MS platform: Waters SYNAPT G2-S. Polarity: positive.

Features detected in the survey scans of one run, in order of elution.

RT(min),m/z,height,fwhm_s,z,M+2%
2.10,119.050,2.5e3,21,-,-
2.10,135.044,2.1e3,24,-,-
2.10,207.065,1.6e3,83,-,-
2.16,125.060,2.7e3,29,-,-
2.16,240.122,2.1e3,21,-,-
2.16,415.158,1.8e3,44,-,-
2.22,211.132,3.4e3,37,-,-
2.22,149.060,3.3e3,65,-,-
2.22,152.071,3.0e3,46,-,-
2.22,423.126,2.6e3,16,-,-
2.22,233.118,2.4e3,61,-,-
2.22,145.102,2.4e3,101,-,-
2.22,137.096,2.3e3,54,-,-
2.22,117.071,2.2e3,29,-,-
2.22,153.091,1.3e3,61,-,-
2.30,105.070,3.5e3,82,-,-
2.30,119.086,3.4e3,70,-,-
2.30,168.103,2.8e3,37,-,-
2.30,441.137,2.4e3,46,-,-
2.30,115.055,2.3e3,49,-,-
2.30,322.131,2.1e3,24,-,-
2.36,244.097,1.8e3,32,-,-
2.44,473.197,3.2e3,24,-,-
2.44,371.131,3.0e3,58,-,-
2.44,145.029,2.4e3,34,-,-
2.44,193.086,2.0e3,61,-,-
2.44,341.122,1.7e3,29,-,-
2.44,159.080,1.4e3,46,-,-
2.50,309.085,3.3e3,29,-,-
2.50,179.107,2.4e3,29,-,-
2.50,441.173,1.9e3,41,-,-
2.50,351.141,1.6e3,41,-,-
2.58,291.120,2.1e3,20,-,-
2.58,283.151,2.0e3,41,-,-
2.58,417.173,2.0e3,20,-,-
2.58,189.127,1.8e3,41,-,-
2.58,305.101,1.7e3,37,-,-
2.58,177.091,1.4e3,58,-,-
2.64,203.070,3.5e3,17,-,-
2.64,449.198,3.2e3,24,-,-
2.64,471.182,2.9e3,24,-,-
2.64,219.138,2.3e3,86,-,-
2.64,145.066,2.3e3,49,-,-
2.64,109.102,1.4e3,49,-,-
2.64,194.118,1.3e3,89,-,-
2.70,135.045,3.3e3,15,-,-
2.70,281.136,2.5e3,44,-,-
2.70,215.106,1.9e3,29,-,-
2.70,235.095,1.8e3,62,-,-
2.70,299.146,1.8e3,49,-,-
2.70,141.019,1.7e3,34,-,-
2.70,279.094,1.6e3,57,-,-
2.70,237.110,1.4e3,64,-,-
2.70,209.153,1.0e3,41,-,-
2.70,292.119,9.8e2,25,-,-
2.78,211.094,3.3e3,20,-,-
2.78,245.079,1.9e3,20,-,-
2.78,155.071,1.6e3,20,-,-
2.78,304.119,1.6e3,32,-,-
2.78,224.097,1.5e3,33,-,-
2.78,207.138,1.3e3,41,-,-
2.78,355.173,1.2e3,66,-,-
2.84,365.121,2.8e3,41,-,-
2.84,259.133,9.8e2,42,-,-
2.92,456.191,2.3e3,24,-,-
2.92,229.121,1.7e3,40,-,-
2.92,192.108,1.3e3,37,-,-
2.92,323.147,1.0e3,44,-,-
2.92,183.117,9.3e2,52,-,-
2.98,253.142,2.6e3,90,-,-
2.98,274.106,2.0e3,25,-,-
2.98,419.094,1.7e3,29,-,-
2.98,325.163,1.6e3,50,-,-
2.98,445.168,1.5e3,29,-,-
2.98,341.158,1.0e3,72,-,-
2.98,485.197,5.9e2,60,-,-
3.06,217.124,3.1e3,69,-,-
3.06,240.124,3.1e3,45,-,-
3.06,253.105,2.9e3,20,-,-
3.06,296.153,2.8e3,33,-,-
3.06,372.239,2.8e3,17,-,-
3.06,393.156,2.8e3,24,-,-
3.06,339.178,2.6e3,44,-,-
3.06,455.187,2.4e3,142,-,-
3.06,297.167,2.1e3,77,-,-
3.06,113.987,1.0e3,24,-,-
3.12,467.153,1.7e3,20,-,-
3.12,396.168,1.7e3,29,-,-
3.12,181.122,1.5e3,45,-,-
3.12,339.142,1.1e3,40,-,-
3.12,354.134,9.9e2,24,-,-
3.12,428.161,8.8e2,17,-,-
3.17,411.163,2.1e3,33,-,-
3.17,323.157,1.9e3,29,-,-
3.17,143.086,1.5e3,57,-,-
3.17,294.139,8.8e2,57,-,-
3.17,349.128,6.9e2,29,-,-
3.17,397.184,6.9e2,20,-,-
3.17,195.088,6.8e2,32,-,-
3.17,365.193,5.4e2,81,-,-
